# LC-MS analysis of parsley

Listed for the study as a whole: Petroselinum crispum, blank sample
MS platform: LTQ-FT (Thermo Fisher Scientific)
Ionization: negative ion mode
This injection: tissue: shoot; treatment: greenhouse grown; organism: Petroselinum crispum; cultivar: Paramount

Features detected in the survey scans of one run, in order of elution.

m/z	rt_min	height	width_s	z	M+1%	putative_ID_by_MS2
433.0986	31.47	3.5e5	19	1	16
301.0566	31.84	1.7e5	21	-	-
329.0880	31.88	1.1e5	34	-	-
411.1506	32.00	4.6e5	29	1	13
461.1299	32.04	1.7e5	32	1	16
447.1138	32.30	1.0e6	16	1	15
489.2188	32.58	2.0e5	21	1	19
523.2032	32.69	1.1e5	19	1	20
365.1454	32.86	1.9e5	17	1	13
411.1509	32.86	1.5e5	17	1	14
391.1608	33.09	8.4e5	19	1	14
705.2598	33.09	5.1e5	16	1	29
415.1823	33.09	1.4e5	16	1	15
359.0984	33.29	3.2e5	25	1	12
719.2033	33.29	1.1e5	14	1	32
501.1250	33.33	2.1e5	28	1	18
423.1504	33.68	1.1e6	28	1	14
847.3078	33.68	1.3e5	23	1	33
525.2189	33.75	2.2e5	23	1	20
393.1768	33.94	1.3e5	21	1	15
533.2451	34.10	2.1e5	16	1	21
431.1554	34.21	1.8e6	23	1	16
477.1613	34.21	3.3e5	23	1	18
863.3183	34.21	1.2e5	14	1	38
527.2346	34.63	3.4e5	18	1	19
931.4019	34.63	9.9e4	13	1	38
457.1355	34.67	1.3e5	25	-	-
449.1664	34.71	4.6e5	22	1	16
405.1767	34.71	3.1e5	22	1	15
899.3391	34.71	2.7e5	18	1	33
1061.3352	34.74	1.4e5	17	1	49
611.1612	34.81	1.0e6	22	1	25
895.3069	34.81	7.0e5	11	1	33
1057.3037	34.89	4.9e5	14	1	39
903.2764	34.89	4.0e5	11	1	37
459.2087	34.89	1.6e5	16	1	17
653.1759	34.89	1.3e5	16	1	31
859.3457	34.89	1.3e5	14	1	34
923.3032	34.97	1.5e5	14	1	36
367.1612	34.97	1.2e5	9	-	-
965.2775	35.01	1.5e5	24	1	36
813.3027	35.08	7.0e5	23	1	33
445.1349	35.11	5.0e6	26	1	18
891.2756	35.11	4.4e6	22	1	41
731.2038	35.11	7.5e5	14	1	28
881.3284	35.11	4.6e5	17	1	34
285.0619	35.11	2.0e5	34	1	11
1337.4224	35.11	1.2e5	20	1	53
793.3125	35.21	8.6e5	12	1	35
633.2402	35.24	1.1e5	14	1	31
653.2300	35.24	1.0e5	23	1	24
393.1767	35.28	6.7e5	12	1	13
413.1667	35.28	2.7e5	14	1	12
367.1611	35.28	2.6e5	14	1	13
481.1931	35.31	1.0e5	30	1	22
449.1668	35.35	1.2e5	19	1	16
539.2347	35.35	1.1e5	13	1	21
577.2717	35.39	1.0e5	13	1	21
647.2558	35.57	1.3e5	13	1	30
599.1615	35.64	6.8e5	15	1	24	C26H31O16-
299.0774	35.64	6.6e5	17	1	9
773.2902	35.67	1.2e5	15	1	30
687.2870	35.71	1.3e5	17	1	29
433.2083	35.75	1.6e5	17	1	22
417.1035	35.79	7.9e6	28	1	14
717.1877	35.79	7.5e5	17	1	29
1027.2567	35.79	1.1e5	13	1	49
835.2125	35.82	3.8e6	13	1	34
741.2453	35.82	5.6e5	15	1	27
323.1351	35.86	3.2e5	22	1	13
623.2194	35.86	2.7e5	21	1	26
935.2671	36.00	1.1e5	23	1	41
843.2769	36.07	1.3e5	15	1	33
561.1464	36.10	1.0e5	25	1	23
609.1464	36.13	1.3e5	17	1	30
595.1666	36.21	3.6e5	15	1	26
457.1353	36.34	1.3e5	23	1	18
805.3344	36.45	1.4e5	15	1	31
379.1608	36.48	1.0e6	17	1	12
425.1662	36.48	1.0e6	17	1	13
503.2346	36.48	2.9e5	17	1	17
673.2917	36.52	7.1e5	15	1	28
293.1243	36.52	3.2e5	19	1	10
863.3761	36.52	1.8e5	18	1	38
523.2035	36.56	1.2e5	23	1	21
483.2084	36.60	3.6e5	19	1	16
521.1879	36.73	1.8e5	17	1	20
457.1355	36.76	1.7e5	23	-	-
609.1461	36.80	8.0e5	17	1	24
505.1932	36.80	1.5e5	23	1	21
935.2462	36.83	5.8e5	13	1	41
965.2574	36.83	1.7e5	13	1	54
639.1572	36.83	1.2e5	17	1	32
785.2865	36.87	1.1e6	13	1	34
1261.3491	36.87	9.7e4	11	1	51
507.2089	36.91	1.9e5	22	1	25
783.2355	36.91	1.4e5	20	1	34
833.3088	36.95	2.8e5	18	1	38
843.3327	36.95	2.3e5	14	1	35
705.2611	36.99	3.5e5	30	1	30	C31H45O18-
